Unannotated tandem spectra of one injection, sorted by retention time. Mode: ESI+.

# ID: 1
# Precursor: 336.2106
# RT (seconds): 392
80.044=0.04
108.043=0.37
109.100=0.04
110.058=0.16
119.080=0.04
121.085=0.04
133.100=0.04
136.038=1.00
137.020=0.05
137.041=0.15
138.041=0.03
154.048=0.08
161.074=0.04
164.031=0.05
183.173=0.14
206.078=0.04
207.099=0.05
224.099=0.04
234.101=0.04
292.229=0.04
318.206=0.20
319.209=0.05
331.210=0.05
336.214=0.24

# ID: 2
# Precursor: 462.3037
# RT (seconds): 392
130.064=0.09
149.095=0.16
151.074=0.12
165.089=0.27
198.126=0.70
199.131=0.16
210.126=0.24
211.134=0.38
212.139=0.10
222.125=0.11
224.148=0.12
250.070=0.09
264.175=0.16
266.189=0.52
267.191=0.14
270.124=0.57
271.130=0.12
278.188=0.34
279.196=0.23
280.198=0.09
282.126=0.09
334.253=0.34
335.256=0.07
338.186=1.00
339.191=0.28
350.184=0.07
406.248=0.42
407.251=0.15

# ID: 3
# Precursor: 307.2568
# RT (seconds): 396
81.071=0.02
91.052=0.03
93.066=0.03
95.085=0.13
105.068=0.08
107.082=0.08
109.100=0.12
119.086=0.04
121.100=0.13
123.115=0.09
133.100=0.03
135.114=0.04
145.096=0.03
147.119=0.03
149.094=1.00
149.132=0.05
150.098=0.18
159.118=0.02
163.146=0.02
187.147=0.04
191.141=0.03
201.162=0.04
219.174=0.03
271.237=0.03

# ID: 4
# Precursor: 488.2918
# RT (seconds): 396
95.084=0.08
133.095=0.14
135.030=0.11
145.102=0.08
148.036=0.16
153.041=0.21
154.047=0.08
162.055=0.15
164.034=0.18
166.048=0.85
174.052=0.11
178.050=0.07
190.046=0.10
208.057=0.08
217.192=0.25
218.084=0.08
240.104=0.10
244.101=0.08
258.113=0.10
259.119=0.12
352.228=0.74
353.229=0.14
370.236=0.70
371.234=0.27
388.248=1.00
389.248=0.24
486.365=0.08
486.413=0.08

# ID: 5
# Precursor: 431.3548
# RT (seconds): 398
134.096=0.08
136.111=0.19
147.116=0.15
148.110=0.22
151.074=0.10
159.116=0.08
161.131=0.56
173.130=0.08
180.102=0.09
191.105=0.10
192.101=0.21
213.164=0.05
253.196=0.05
255.210=0.52
256.214=0.07
271.206=0.09
273.221=1.00
274.226=0.17
302.284=0.13
304.300=0.11
368.328=0.17
369.329=0.07
370.346=0.72
371.346=0.15
387.372=0.18
388.373=0.05
414.336=0.51
415.336=0.27

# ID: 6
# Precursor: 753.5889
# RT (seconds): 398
109.099=0.03
135.115=0.05
149.132=0.10
151.111=0.03
163.147=0.08
177.162=0.07
181.121=0.05
189.163=0.03
191.178=0.04
195.137=0.11
203.178=0.04
205.158=0.04
209.152=0.07
223.168=0.04
231.210=0.03
235.168=0.05
237.183=0.03
245.226=0.05
249.184=0.09
263.199=0.08
277.216=0.04
323.272=0.11
324.276=0.03
341.283=0.17
342.287=0.04
359.294=1.00
360.296=0.24
361.301=0.03

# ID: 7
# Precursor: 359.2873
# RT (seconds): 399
93.068=0.22
95.084=0.43
105.069=0.12
107.084=0.64
109.099=0.48
119.084=0.17
121.099=0.59
123.115=0.17
133.100=0.30
135.115=1.00
147.116=0.34
149.095=0.11
149.131=0.74
159.116=0.14
161.131=0.20
163.112=0.15
163.147=0.38
173.132=0.11
175.148=0.19
177.127=0.24
177.162=0.18
181.121=0.17
189.162=0.20
195.137=0.27
203.178=0.20
249.184=0.16
263.200=0.15
323.272=0.14

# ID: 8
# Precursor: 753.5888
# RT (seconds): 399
135.116=0.07
149.131=0.10
151.110=0.03
163.147=0.09
177.163=0.07
181.122=0.05
189.163=0.03
191.178=0.04
195.137=0.12
203.178=0.04
205.158=0.04
209.153=0.08
217.194=0.04
223.168=0.05
231.210=0.03
235.169=0.04
237.184=0.03
245.225=0.05
249.184=0.09
263.200=0.08
277.216=0.04
323.272=0.11
324.276=0.03
341.283=0.17
342.287=0.05
359.293=1.00
360.297=0.26
361.301=0.04

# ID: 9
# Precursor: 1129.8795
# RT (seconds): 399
149.132=0.03
163.147=0.02
169.121=0.02
177.163=0.02
191.179=0.02
195.137=0.03
209.153=0.03
223.169=0.03
245.225=0.02
249.184=0.03
263.200=0.03
323.272=0.05
341.283=0.14
342.286=0.03
359.293=1.00
360.297=0.24
361.300=0.03

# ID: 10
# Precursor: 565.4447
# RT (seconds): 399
107.085=0.08
109.099=0.08
121.099=0.14
135.115=0.24
149.131=0.35
151.110=0.06
163.146=0.24
165.089=0.07
177.125=0.07
177.163=0.15
181.121=0.14
189.162=0.10
195.137=0.19
203.177=0.10
205.157=0.09
209.153=0.13
217.194=0.07
235.170=0.09
245.224=0.08
249.184=0.20
263.199=0.18
277.215=0.08
323.273=0.21
324.276=0.07
341.283=0.20
342.285=0.06
359.294=1.00
360.296=0.28

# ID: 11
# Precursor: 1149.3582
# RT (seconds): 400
149.131=0.05
163.147=0.05
177.162=0.05
195.136=0.05
209.152=0.04
245.225=0.04
249.184=0.06
341.284=0.11
357.278=0.08
359.294=1.00
360.299=0.27
399.286=0.85
400.292=0.15
415.247=0.04
557.408=0.06
557.913=0.06
736.547=0.04
737.059=0.04
755.529=0.36
756.529=0.18
757.533=0.07
772.576=0.04
773.539=0.22
774.542=0.10
775.546=0.04
791.554=0.06
1113.813=0.05
1114.813=0.06

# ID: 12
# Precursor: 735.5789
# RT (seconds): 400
121.099=0.07
135.116=0.13
149.130=0.17
163.146=0.13
169.121=0.05
177.162=0.10
181.122=0.07
187.148=0.06
189.162=0.09
191.180=0.07
195.136=0.17
203.178=0.05
209.151=0.13
217.194=0.05
223.169=0.08
231.208=0.05
235.170=0.09
237.184=0.05
245.230=0.08
249.186=0.10
263.196=0.07
277.214=0.07
323.272=0.20
324.277=0.09
341.281=0.22
342.283=0.06
359.293=1.00
360.299=0.36

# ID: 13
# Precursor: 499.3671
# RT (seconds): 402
98.984=0.15
104.105=0.08
125.003=0.07
155.016=0.11
160.075=0.07
165.088=0.05
174.077=0.06
175.146=0.06
182.953=0.06
184.070=0.10
201.093=0.05
333.193=0.06
397.236=0.18
415.252=0.18
433.265=0.52
434.252=0.08
451.273=1.00
469.282=0.06
469.360=0.54
470.370=0.23
479.257=0.06
481.334=0.07
482.367=0.05
496.378=0.09
497.358=0.23

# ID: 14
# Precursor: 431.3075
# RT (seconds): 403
107.085=0.26
131.084=0.18
133.099=0.46
147.114=0.44
149.095=0.19
159.116=0.24
161.132=0.30
171.117=0.21
173.131=0.52
175.147=0.21
185.131=0.28
187.147=0.66
191.141=0.18
199.148=0.22
201.164=0.18
255.209=0.32
269.189=0.19
273.220=0.35
281.227=0.50
299.236=1.00
300.240=0.30
317.248=0.22
384.325=0.32
395.293=0.58
396.297=0.24
401.352=0.36
413.304=0.61
429.320=0.43

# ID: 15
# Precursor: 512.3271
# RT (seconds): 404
121.100=0.18
135.115=0.31
136.037=0.20
147.116=0.14
149.132=0.30
154.049=0.24
159.116=0.12
161.132=0.16
163.110=0.14
163.147=0.22
175.147=0.13
177.127=0.40
189.162=0.18
191.142=0.15
203.179=0.14
217.194=0.12
218.081=0.19
231.173=0.14
236.091=0.47
241.195=0.13
250.107=0.14
318.168=0.13
323.273=0.50
330.168=0.12
341.282=0.57
342.285=0.14
494.326=1.00
495.328=0.32

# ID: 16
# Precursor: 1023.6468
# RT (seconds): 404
323.275=0.06
341.282=0.17
342.287=0.04
494.326=1.00
495.329=0.32
496.332=0.05
512.336=0.60
513.339=0.20
514.341=0.04

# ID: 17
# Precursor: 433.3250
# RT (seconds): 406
107.087=0.07
109.099=0.06
119.083=0.09
121.101=0.07
122.060=0.07
133.101=0.09
135.114=0.09
145.098=0.08
147.116=0.15
151.076=0.08
159.116=0.14
161.131=0.40
173.131=0.09
187.146=0.09
199.141=0.06
253.193=0.09
255.209=1.00
256.214=0.15
269.190=0.06
273.221=0.93
274.221=0.21
289.216=0.25
328.265=0.08
384.324=0.36
385.329=0.09
401.349=0.31
402.360=0.10
415.324=0.14

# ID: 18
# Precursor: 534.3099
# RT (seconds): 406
78.039=0.20
104.106=0.34
110.103=0.20
114.089=0.39
123.118=0.22
124.996=0.21
135.116=0.22
137.056=0.21
161.132=0.27
163.117=0.24
164.040=0.22
167.064=0.21
178.060=0.21
182.081=0.21
184.076=1.00
236.155=0.23
239.092=0.31
255.203=0.24
353.196=0.48
392.380=0.21
499.352=0.21
500.420=0.77
501.423=0.33
514.452=0.21
531.338=0.26
531.386=0.32
532.363=0.37

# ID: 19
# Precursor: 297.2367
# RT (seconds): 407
91.053=0.20
93.067=0.13
95.084=0.29
97.064=0.09
105.068=0.53
107.084=0.33
109.100=0.17
117.069=0.08
119.084=0.31
121.099=0.16
123.118=0.09
127.111=0.11
131.086=0.13
133.102=0.11
135.116=0.15
145.099=0.24
147.116=1.00
148.120=0.10
149.095=0.11
149.129=0.09
153.124=0.12
163.111=0.20
163.149=0.09
165.129=0.20
167.142=0.08
173.132=0.10
181.160=0.10
261.219=0.10

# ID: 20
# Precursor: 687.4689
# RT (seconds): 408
319.224=0.48
320.228=0.09
331.223=0.05
353.162=0.04
355.154=0.03
391.245=1.00
392.247=0.23
393.252=0.04

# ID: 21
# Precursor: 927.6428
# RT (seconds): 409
269.077=0.02
269.106=0.04
271.121=0.05
297.076=0.07
335.188=0.16
336.189=0.04
353.199=1.00
354.202=0.18
355.208=0.03
371.207=0.12
376.214=0.03
533.321=0.02
631.331=0.03
631.423=0.73
632.427=0.27
633.430=0.06

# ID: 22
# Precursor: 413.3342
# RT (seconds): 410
109.102=0.03
123.079=0.03
123.114=0.03
130.089=0.03
131.086=0.02
135.079=0.05
151.075=1.00
152.078=0.08
157.107=0.02
163.110=0.03
165.097=0.03
173.095=0.03
176.082=0.04
177.090=0.13
179.109=0.02
190.100=0.02
191.106=0.33
192.112=0.04
205.122=0.11
253.196=0.04

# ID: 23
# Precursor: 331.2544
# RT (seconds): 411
91.054=0.15
104.053=0.03
107.082=0.05
109.099=0.04
117.068=0.13
119.083=1.00
120.089=0.12
135.115=0.04
147.115=0.05
149.134=0.05
175.136=0.06
177.160=0.05
203.184=0.05
212.232=0.15
213.175=0.03
214.251=0.05
215.103=0.05
271.130=0.04
312.317=0.04

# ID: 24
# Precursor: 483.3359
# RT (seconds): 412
98.982=0.12
109.098=0.06
131.083=0.08
133.101=0.05
144.080=0.08
155.008=0.15
159.113=0.08
163.147=0.06
173.023=0.06
173.131=0.30
174.135=0.07
187.147=0.50
188.151=0.07
191.181=0.19
201.162=0.05
203.179=0.08
215.179=0.10
216.067=0.05
219.135=0.09
233.153=0.13
247.170=0.18
248.171=0.04
250.066=0.13
310.311=0.23
311.314=0.05
341.302=1.00
342.306=0.29
437.340=0.06

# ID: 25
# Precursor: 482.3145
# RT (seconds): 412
95.084=0.06
98.983=0.04
107.082=0.02
121.100=0.03
123.117=0.02
135.116=0.03
137.135=0.03
150.096=0.02
155.008=0.10
163.149=0.02
173.019=0.03
173.133=0.11
187.147=0.23
188.149=0.03
189.164=0.03
191.180=0.06
201.161=0.03
203.179=0.05
213.162=0.03
215.183=0.04
233.155=0.05
234.157=0.03
247.165=0.06
310.309=0.21
311.309=0.07
341.305=1.00
342.306=0.24
421.299=0.02

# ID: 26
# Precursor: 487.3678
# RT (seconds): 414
135.028=0.02
146.022=0.05
153.042=0.02
164.033=0.04
166.048=0.03
208.097=0.02
232.059=0.22
233.063=0.03
250.071=1.00
251.074=0.20
252.074=0.02
352.228=0.05
370.234=0.03
388.259=0.05
389.251=0.02
487.375=0.63

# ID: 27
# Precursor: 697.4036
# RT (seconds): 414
138.139=0.01
181.083=0.01
197.080=0.01
207.151=0.01
221.084=0.01
227.028=0.01
287.159=0.01
319.221=0.02
319.262=0.01
323.255=0.04
324.257=0.01
331.218=0.01
339.225=0.01
391.252=0.02
392.255=0.01
449.252=0.01
450.246=0.01
519.284=0.01
611.321=0.01
639.415=0.03
640.407=0.02
697.412=1.00

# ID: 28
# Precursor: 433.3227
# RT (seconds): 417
107.083=0.03
121.100=0.02
133.099=0.04
135.114=0.02
145.100=0.05
147.116=0.14
151.075=0.06
159.115=0.09
161.131=0.15
173.133=0.08
185.131=0.02
199.147=0.04
213.164=0.03
215.176=0.03
255.210=1.00
256.213=0.20
257.218=0.02
273.221=0.68
274.224=0.12
357.278=0.05
358.285=0.02
415.319=0.09
416.325=0.03
431.249=0.02

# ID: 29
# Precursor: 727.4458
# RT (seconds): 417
113.061=0.27
155.008=0.34
191.045=0.26
199.060=0.27
203.143=0.31
287.147=0.31
295.112=0.24
325.133=0.25
331.136=0.29
351.165=0.74
353.157=0.44
355.149=0.35
357.241=0.47
357.278=0.38
361.270=0.71
369.205=0.33
371.174=0.35
387.125=0.32
388.285=0.93
391.246=1.00
431.226=0.24
431.249=0.32
447.219=0.42
449.259=0.52
450.247=0.26
467.381=0.76
725.381=0.44
725.522=0.29

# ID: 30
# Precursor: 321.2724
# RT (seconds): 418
91.051=0.41
93.068=0.47
95.085=0.41
105.068=0.60
107.082=0.44
109.099=0.37
117.069=0.22
119.084=0.63
121.099=0.80
123.117=0.22
131.084=0.84
133.099=0.86
135.115=0.96
137.132=0.22
145.101=1.00
147.116=0.78
149.131=0.40
159.115=0.53
161.130=0.43
163.147=0.23
173.132=0.41
175.149=0.34
187.147=0.32
189.162=0.56
203.179=0.37
245.227=0.46
247.237=0.25
285.254=0.26

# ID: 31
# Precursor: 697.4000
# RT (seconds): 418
357.240=0.04
357.274=0.03
359.256=0.09
361.270=1.00
362.275=0.18
639.408=0.16
640.405=0.06

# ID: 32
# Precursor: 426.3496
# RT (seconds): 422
85.026=0.42
107.084=0.11
121.100=0.06
133.100=0.08
135.115=0.14
144.101=0.29
147.117=0.08
149.097=0.09
151.081=0.07
155.075=0.06
161.135=0.08
165.091=0.13
166.090=0.06
173.133=0.07
175.143=0.06
184.073=0.08
189.159=0.10
205.121=0.07
247.240=0.09
265.253=0.17
324.326=0.38
325.328=0.16
335.190=0.16
337.208=0.06
339.221=0.23
364.323=0.06
367.283=0.19
426.356=1.00

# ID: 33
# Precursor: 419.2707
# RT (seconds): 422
95.085=0.03
108.042=0.05
121.062=0.04
135.114=0.04
136.038=0.45
152.034=0.14
154.045=0.05
180.030=0.06
204.066=0.05
208.061=0.04
218.081=0.10
222.075=0.04
232.095=0.06
236.092=0.06
246.112=0.05
250.109=0.06
264.125=0.04
288.160=0.04
292.155=0.03
293.137=0.03
317.242=0.04
318.244=0.03
339.217=0.08
341.243=0.04
358.273=0.03
359.253=0.05
400.282=0.04
419.276=1.00

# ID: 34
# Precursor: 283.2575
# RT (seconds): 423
79.052=0.07
81.068=0.15
91.053=0.21
93.068=0.62
94.070=0.10
95.084=0.36
97.064=0.44
97.100=0.25
105.068=0.09
107.084=1.00
109.099=0.34
111.079=0.21
111.115=0.12
121.100=0.91
122.104=0.10
123.115=0.12
125.095=0.12
135.115=0.65
136.118=0.15
139.111=0.18
149.131=0.61
153.127=0.12
163.147=0.30
177.162=0.21
191.180=0.15
195.174=0.08
205.193=0.08
247.242=0.13

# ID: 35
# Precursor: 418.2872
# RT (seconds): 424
95.084=0.05
108.043=0.12
110.059=0.09
134.025=0.05
136.038=1.00
137.042=0.10
149.132=0.06
152.033=0.39
154.050=0.19
180.027=0.14
204.066=0.09
218.080=0.17
220.095=0.05
222.076=0.09
232.098=0.16
234.111=0.05
236.091=0.11
246.112=0.10
250.106=0.10
260.128=0.11
264.125=0.10
274.142=0.06
278.137=0.07
288.158=0.06
292.152=0.06
334.201=0.06
400.285=0.16
418.293=0.25

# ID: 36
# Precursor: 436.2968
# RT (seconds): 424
108.044=0.11
136.038=1.00
137.040=0.07
152.033=0.43
154.049=0.37
180.028=0.18
204.066=0.13
218.081=0.18
222.075=0.11
232.095=0.20
236.091=0.15
246.112=0.15
247.240=0.09
250.107=0.18
260.128=0.12
264.124=0.17
265.251=0.07
274.143=0.07
278.139=0.14
288.159=0.07
292.153=0.10
306.170=0.07
320.187=0.07
348.218=0.07
400.285=0.29
401.285=0.08
418.294=0.88
419.297=0.21

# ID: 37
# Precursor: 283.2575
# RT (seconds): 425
79.052=0.13
81.068=0.15
91.053=0.30
93.068=0.76
94.071=0.07
95.084=0.76
97.063=0.47
97.100=0.34
105.068=0.10
107.084=1.00
108.088=0.08
109.099=0.54
111.079=0.28
111.114=0.11
121.100=0.93
122.103=0.09
123.114=0.13
125.095=0.19
135.115=0.85
136.120=0.11
139.110=0.20
149.131=0.53
153.127=0.14
163.146=0.23
177.163=0.23
181.157=0.08
191.178=0.12
247.241=0.09

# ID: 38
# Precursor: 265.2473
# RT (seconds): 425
79.053=0.11
81.068=0.12
91.054=0.24
93.068=0.76
95.084=0.84
96.087=0.08
97.062=0.19
97.098=0.24
105.070=0.15
107.084=1.00
108.084=0.08
109.100=0.64
111.078=0.30
111.115=0.08
119.084=0.09
121.099=0.85
123.116=0.13
125.092=0.12
133.101=0.07
135.115=0.50
136.119=0.07
149.131=0.37
151.145=0.09
163.148=0.19
165.163=0.06
191.178=0.12
247.241=0.30
248.241=0.08

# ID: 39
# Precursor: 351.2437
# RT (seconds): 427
95.088=0.35
123.079=0.32
179.142=1.00
309.192=0.32
331.256=0.34
339.214=0.46
349.270=0.48

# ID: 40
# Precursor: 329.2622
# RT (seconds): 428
79.052=0.06
81.067=0.16
82.075=0.03
91.052=0.11
93.068=0.25
94.067=0.03
95.084=1.00
96.088=0.12
97.065=0.03
97.099=0.02
107.085=0.22
108.088=0.02
109.100=0.53
110.103=0.06
111.078=0.03
119.081=0.02
121.101=0.28
122.102=0.03
123.116=0.11
135.116=0.26
137.131=0.05
149.131=0.06
163.144=0.04
177.162=0.03
191.175=0.02
233.222=0.04
240.267=0.14
251.236=0.05

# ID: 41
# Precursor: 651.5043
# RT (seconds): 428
323.255=0.12
324.258=0.02
351.250=1.00
352.254=0.20
353.256=0.02

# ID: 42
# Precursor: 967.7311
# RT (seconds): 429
339.219=0.12
340.225=0.02
357.231=0.50
358.234=0.12
375.243=0.18
376.245=0.05
639.487=0.29
640.490=0.11
641.490=0.02
667.481=1.00
668.484=0.38
669.486=0.09

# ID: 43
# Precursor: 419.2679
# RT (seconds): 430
105.068=0.05
109.063=0.08
125.020=0.10
133.099=0.04
135.114=0.05
136.038=0.14
137.058=1.00
137.095=0.06
138.062=0.05
149.093=0.07
149.133=0.09
163.074=0.05
163.145=0.04
165.087=0.13
177.090=0.08
178.095=0.04
183.058=0.05
187.115=0.04
189.084=0.08
191.106=0.07
205.125=0.05
207.103=0.06
217.125=0.06
317.245=0.10
318.245=0.04
339.222=0.08
341.254=0.06
359.251=0.09

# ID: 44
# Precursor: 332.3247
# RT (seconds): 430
91.052=0.41
92.055=0.05
95.083=0.08
96.085=0.02
105.065=0.02
119.085=0.10
121.100=0.02
143.085=0.02
240.268=1.00
241.272=0.13
257.227=0.04

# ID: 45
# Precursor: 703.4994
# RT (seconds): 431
184.072=0.02
309.164=0.02
333.149=0.02
349.206=0.03
351.251=0.32
352.250=0.07
355.193=0.06
369.206=0.02
371.254=0.07
372.259=0.02
373.259=0.03
375.249=1.00
376.255=0.23
377.257=0.02
389.197=0.02
389.225=0.02
389.268=0.03
403.194=0.02
405.186=0.04
405.229=0.03
419.273=0.02
668.482=0.02

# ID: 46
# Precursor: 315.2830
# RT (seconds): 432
79.053=0.05
81.069=0.30
91.054=0.23
93.069=0.46
95.084=1.00
96.088=0.05
97.100=0.10
105.069=0.04
107.087=0.26
109.100=0.47
110.104=0.08
121.101=0.65
123.116=0.17
131.080=0.04
135.115=0.35
136.119=0.05
149.132=0.19
163.148=0.05
171.085=0.04
187.072=0.04
187.112=0.08
257.221=0.05
261.259=0.06

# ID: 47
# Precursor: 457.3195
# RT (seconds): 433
91.053=0.08
111.081=0.06
115.031=0.06
115.053=0.06
137.096=0.09
140.078=0.07
147.119=0.05
160.122=0.05
163.143=0.08
165.091=1.00
167.060=0.07
177.090=0.08
177.955=0.05
205.119=0.10
205.192=0.07
219.098=0.05
219.167=0.06
229.043=0.06
253.195=0.09
261.186=0.07
271.211=0.06
295.202=0.06
321.275=0.54
322.276=0.08
336.167=0.05
375.149=0.05
455.242=0.07
455.330=0.26

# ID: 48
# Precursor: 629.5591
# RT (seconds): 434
95.084=0.62
96.086=0.06
97.100=0.19
107.084=0.17
109.100=0.72
110.105=0.17
111.117=0.09
121.101=0.50
122.101=0.08
123.114=0.34
135.116=0.84
136.120=0.14
137.130=0.18
149.131=0.38
151.148=0.10
163.149=0.13
165.162=0.13
177.161=0.07
179.177=0.09
205.195=0.06
219.206=0.10
233.224=0.07
261.256=1.00
262.258=0.21
279.268=0.36
297.277=0.37
298.278=0.09
627.419=0.07

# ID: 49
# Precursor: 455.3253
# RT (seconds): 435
105.067=0.18
109.098=0.20
115.034=1.00
121.064=0.12
121.097=0.15
125.084=0.15
135.116=0.25
137.056=0.16
143.075=0.13
147.116=0.22
149.098=0.23
157.098=0.13
159.118=0.17
165.089=0.45
175.129=0.12
187.150=0.16
191.184=0.19
199.146=0.16
205.131=0.16
216.078=0.13
229.194=0.13
241.193=0.17
271.203=0.30
284.252=0.15
357.226=0.12
363.287=0.24
415.322=0.19
416.321=0.14

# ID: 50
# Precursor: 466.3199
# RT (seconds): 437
155.009=0.08
165.090=0.10
294.260=0.03
294.314=1.00
295.316=0.22
296.326=0.02
305.243=0.02
312.326=0.29
313.330=0.04
392.295=0.04
448.318=0.05
463.298=0.04

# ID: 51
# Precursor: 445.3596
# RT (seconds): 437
97.059=0.02
137.031=0.03
137.097=0.11
164.083=0.03
165.051=0.03
165.090=1.00
166.095=0.10
189.127=0.03
189.159=0.03
191.100=0.02
191.155=0.03
203.105=0.03
205.122=0.09
206.122=0.03
207.137=0.03
225.124=0.02
230.119=0.03
253.118=0.03
271.207=0.03
357.237=0.03

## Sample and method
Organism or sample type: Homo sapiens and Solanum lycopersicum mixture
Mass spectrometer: maXis
Preparation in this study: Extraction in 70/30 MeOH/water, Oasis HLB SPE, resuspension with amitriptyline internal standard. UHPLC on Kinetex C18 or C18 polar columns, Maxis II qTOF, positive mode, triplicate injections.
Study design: Benchmark dataset of defined mixtures of four extracts (NIST human serum, two human fecal samples, tomato seedling) at different ratios, run in triplicate. Three chromatographic conditions were run on a qTOF to test ordination methods.
Run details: serum percent: 0; extract: 70/30 methanol/water, SPE Oasis HLB; material: mixture of human serum (NIST SRM 1950), human fecal extracts and tomato seedling extract
Title: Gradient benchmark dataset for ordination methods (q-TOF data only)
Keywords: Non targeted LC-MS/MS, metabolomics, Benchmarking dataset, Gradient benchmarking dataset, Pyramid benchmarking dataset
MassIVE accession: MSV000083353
